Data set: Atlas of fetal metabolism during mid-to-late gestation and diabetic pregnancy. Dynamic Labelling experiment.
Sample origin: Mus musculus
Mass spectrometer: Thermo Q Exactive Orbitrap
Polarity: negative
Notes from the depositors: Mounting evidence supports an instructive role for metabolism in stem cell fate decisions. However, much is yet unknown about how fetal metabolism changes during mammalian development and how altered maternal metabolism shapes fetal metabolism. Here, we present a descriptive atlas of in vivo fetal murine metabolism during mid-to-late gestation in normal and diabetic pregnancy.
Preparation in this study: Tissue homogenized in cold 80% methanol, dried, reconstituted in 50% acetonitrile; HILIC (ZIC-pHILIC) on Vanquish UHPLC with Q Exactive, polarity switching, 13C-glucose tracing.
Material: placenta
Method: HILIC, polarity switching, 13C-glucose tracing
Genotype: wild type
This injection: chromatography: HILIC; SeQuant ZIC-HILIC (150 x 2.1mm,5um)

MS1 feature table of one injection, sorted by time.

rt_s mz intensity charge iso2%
630 194.9263 4.9e5 - -
630 98.9545 4.7e5 - -
630 535.0827 2.9e5 2 -
633 611.1428 2.3e7 1 10
633 305.0680 3.3e6 2 -
633 709.1103 2.2e6 1 -
633 633.1248 2.0e6 1 10
633 482.9598 1.2e6 1 -
633 731.0929 6.4e5 1 -
633 306.0656 2.6e5 - -
636 261.0722 7.3e5 - -
636 655.1068 5.8e5 1 10
636 170.9956 3.8e5 - -
640 247.0564 3.9e5 - -
640 139.0057 3.2e5 - -
640 229.0456 3.2e5 - -
643 129.0180 7.3e5 - -
643 442.0158 3.4e5 1 -
643 174.9457 2.4e5 - -
646 85.0281 2.6e5 - -
650 173.0079 7.1e5 1 13
653 191.0185 2.6e7 1 14
653 111.0074 4.8e6 1 10
653 94.9793 1.9e6 - -
653 294.9925 6.1e5 1 14
653 87.0074 5.1e5 1 -
653 481.9756 2.4e5 1 -
656 604.0681 9.6e5 1 11
666 338.9877 5.1e5 1 7
676 159.1126 2.7e5 1 -
693 139.0057 2.8e5 - -
693 521.9817 2.8e5 1 -
703 170.9956 3.5e5 1 -
710 323.1450 3.9e5 1 -
716 145.0968 1.0e7 1 -
716 313.1849 1.3e6 1 -
716 319.0625 8.0e5 1 5
716 169.0970 6.1e5 - -
716 185.0895 3.4e5 1 -
716 265.0564 2.3e5 1 -
729 272.8826 2.8e5 - -
739 94.9793 2.4e6 - -
739 235.0779 2.5e5 1 -
742 173.1032 3.7e6 1 -
742 131.0813 1.4e6 1 -
742 195.0852 6.7e5 1 -
742 178.0585 4.3e5 1 -
742 369.1969 3.2e5 1 -
745 232.9238 6.4e5 - -
755 320.0614 6.9e5 1 -
755 302.0510 6.0e5 - -
755 195.9047 2.8e5 - -
755 342.0431 2.4e5 - -
758 194.9048 1.7e6 - -
761 94.9793 2.2e6 - -
761 187.1189 6.6e5 1 -
765 116.9272 1.4e6 - -
781 172.9567 2.6e6 - -
781 154.9461 1.9e6 - -
791 328.9242 2.6e5 - -
791 173.9563 2.5e5 - -
794 76.9687 4.8e5 - -
801 124.0061 5.4e5 - -
842 124.0061 1.2e6 - -
928 546.8230 4.4e5 - -
931 612.7944 1.2e6 1 2
931 930.6869 7.4e5 1 4
931 718.7587 7.4e5 1 2
931 665.7767 5.3e5 1 -
931 844.7189 2.5e5 1 -
934 162.9588 1.2e7 1 1
934 228.9309 1.1e7 1 1
934 122.9662 9.3e6 1 1
934 188.9381 5.2e6 1 1
934 140.9767 4.5e6 1 1
934 100.9842 4.3e6 1 1
934 400.8666 3.6e6 1 2
934 334.8952 3.5e6 1 2
934 294.9027 2.8e6 1 2
934 206.9488 2.2e6 1 2
934 268.9236 1.4e6 - -
934 171.9591 1.3e6 - -
934 277.9239 1.3e6 1 -
934 440.8591 1.2e6 1 3
934 184.9667 1.1e6 1 -
934 312.9134 1.1e6 1 -
934 824.7229 1.0e6 1 4
934 166.9560 8.9e5 - -
934 367.8808 8.2e5 1 -
934 347.8846 7.9e5 1 -
934 96.9869 7.7e5 - -
934 237.9312 7.5e5 1 -
934 506.8303 6.8e5 1 3
934 80.0104 6.2e5 - -
934 632.7907 6.1e5 1 -
934 343.8953 6.0e5 1 -
934 145.9821 5.4e5 1 -
934 144.9741 4.8e5 - -
934 685.7727 4.7e5 1 -
934 559.8124 4.0e5 1 -
934 738.7549 3.9e5 1 -
934 579.8087 3.8e5 - -
934 771.7406 3.0e5 1 -
934 897.7011 2.9e5 1 -
934 791.7370 2.6e5 1 -
934 877.7048 2.4e5 - -
945 310.8768 4.8e5 - -
945 350.8690 4.5e5 - -
945 456.8331 3.5e5 - -
945 628.7687 3.0e5 - -
945 408.8536 2.9e5 - -
945 522.8045 2.5e5 - -
949 204.9122 9.7e5 - -
949 244.9050 6.9e5 - -
949 326.8507 4.6e5 - -
949 178.9328 2.4e5 - -
952 260.8790 5.0e5 - -
952 342.8243 4.8e5 - -
955 95.9843 1.9e6 - -
955 156.9507 2.7e5 - -
959 220.8863 2.6e6 1 12
959 138.9401 9.5e5 - -
959 276.8529 7.6e5 1 23
959 358.7984 5.8e5 - -
959 414.7647 3.7e5 1 35
959 496.7101 3.5e5 - -
959 182.9301 2.6e5 - -
962 116.9582 1.1e7 1 7
962 236.8604 8.9e6 1 20
962 160.9481 4.0e6 1 6
962 139.9742 3.2e6 - -
962 198.9042 2.3e6 1 14
962 154.9141 2.1e6 - -
962 72.9683 1.9e6 - -
962 292.8270 1.6e6 1 28
962 374.7722 1.0e6 1 34
962 216.9148 5.7e5 - -
962 430.7384 5.4e5 - -
962 336.8166 5.0e5 - -
962 301.8272 4.8e5 - -
962 512.6837 4.2e5 - -
962 172.9247 3.3e5 - -
962 156.9122 2.7e5 - -
962 177.9302 2.6e5 - -
962 141.9723 2.2e5 - -
972 398.7907 2.9e5 - -
972 480.7361 2.5e5 - -
976 94.9793 2.0e6 - -
976 260.8791 4.8e5 - -
976 342.8244 4.5e5 - -
976 382.8169 2.7e5 - -
976 464.7622 2.2e5 - -
979 204.9122 8.2e5 1 7
979 326.8507 4.7e5 - -
979 366.8429 3.0e5 - -
979 448.7884 2.3e5 - -
982 244.9050 6.3e5 1 7
982 432.8143 2.3e5 - -
986 310.8769 4.5e5 1 7
986 350.8691 3.4e5 1 6
986 416.8405 3.1e5 1 7
996 162.9589 8.0e5 1 1
996 334.8953 5.1e5 1 3
996 400.8667 3.5e5 1 -
996 122.9662 3.4e5 - -
999 228.9310 1.1e6 1 1
999 188.9382 4.1e5 1 -
999 294.9028 3.4e5 - -
999 140.9768 2.5e5 - -
1102 94.9917 6.8e5 - -
1112 116.9272 1.6e6 - -
1115 194.9048 1.3e6 - -
1118 94.9917 7.2e5 - -
1161 94.9917 8.3e5 - -
1211 94.9916 9.0e5 - -
1286 94.9794 1.7e6 - -
1293 94.9917 1.0e6 - -
1296 254.9184 3.9e5 - -
1309 94.9917 1.1e6 - -
1313 314.8852 3.2e5 - -
1316 328.9242 5.9e5 1 9
1316 154.9585 5.3e5 - -
1316 172.9691 3.0e5 - -
1319 406.9012 4.2e5 1 12
1322 250.9470 5.4e5 - -
1322 120.9709 2.3e5 - -
1381 94.9793 2.2e6 - -
1381 255.2322 2.1e6 1 1
1381 235.1206 2.1e6 1 -
1381 283.2635 1.4e6 1 2
1381 172.9567 1.3e6 - -
1381 154.9461 9.0e5 - -
1381 221.1537 3.4e5 1 -
1381 292.1912 3.2e5 1 -
1381 311.1679 2.6e5 1 -
1381 232.9238 2.2e5 - -
1384 148.9512 6.7e5 - -
1384 277.1835 2.3e5 1 -
1387 170.9956 7.2e5 1 4
1387 205.1587 5.5e5 1 -
1387 336.3263 2.4e5 1 -
1394 163.1115 3.0e5 - -
1407 135.9437 4.6e5 - -
1544 94.9793 1.1e6 - -
